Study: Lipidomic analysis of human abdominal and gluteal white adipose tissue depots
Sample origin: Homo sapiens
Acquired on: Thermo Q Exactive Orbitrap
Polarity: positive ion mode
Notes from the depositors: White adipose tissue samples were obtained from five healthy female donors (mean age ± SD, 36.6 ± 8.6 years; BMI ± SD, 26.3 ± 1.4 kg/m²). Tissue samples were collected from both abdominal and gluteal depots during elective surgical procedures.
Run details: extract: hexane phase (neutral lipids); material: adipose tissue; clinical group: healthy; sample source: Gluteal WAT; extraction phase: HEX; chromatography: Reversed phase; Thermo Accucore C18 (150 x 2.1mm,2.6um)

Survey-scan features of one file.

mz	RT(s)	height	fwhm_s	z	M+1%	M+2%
309.1687	62	7.0e4	11	-	-	-
332.2072	62	6.1e4	11	-	-	-
318.2283	62	5.7e4	24	-	-	-
689.4937	62	5.5e4	29	-	-	-
255.1229	62	5.2e4	16	-	-	-
284.3319	65	1.1e6	22	1	21	-
330.3374	65	3.5e5	16	-	-	-
298.3476	65	1.7e5	19	-	-	-
429.1227	65	1.4e5	8	-	-	-
318.1919	65	1.1e5	13	-	-	-
448.2925	65	1.1e5	14	-	-	-
376.2707	65	1.1e5	19	-	-	-
283.2273	65	7.9e4	238	-	-	-
281.1391	65	6.7e4	21	-	-	-
847.7609	65	4.7e4	30	-	-	-
265.2169	67	8.2e4	272	-	-	-
298.2022	70	6.8e5	11	-	-	-
310.2022	70	4.7e5	11	-	-	-
293.1754	70	2.1e5	13	-	-	-
338.2333	70	2.0e5	11	-	-	-
326.2333	70	2.0e5	22	-	-	-
269.1755	70	1.2e5	24	-	-	-
302.1970	70	8.0e4	24	-	-	-
274.2021	70	8.0e4	19	-	-	-
368.8232	70	6.3e4	155	-	-	-
280.8386	70	5.0e4	11	-	-	-
342.8088	70	3.8e4	16	-	-	-
342.2284	73	2.8e5	11	-	-	-
370.2595	73	1.0e5	27	-	-	-
284.8504	73	9.5e4	104	-	-	-
268.8652	73	5.9e4	72	-	-	-
372.2749	73	4.9e4	16	-	-	-
307.2486	73	4.6e4	13	-	-	-
340.2854	73	4.1e4	13	-	-	-
586.5425	73	3.9e4	13	-	-	-
283.1912	78	4.6e5	11	-	-	-
325.2017	78	2.7e5	19	-	-	-
300.2177	78	1.9e5	13	-	-	-
402.2861	78	4.6e4	16	-	-	-
343.2488	78	4.4e4	144	-	-	-
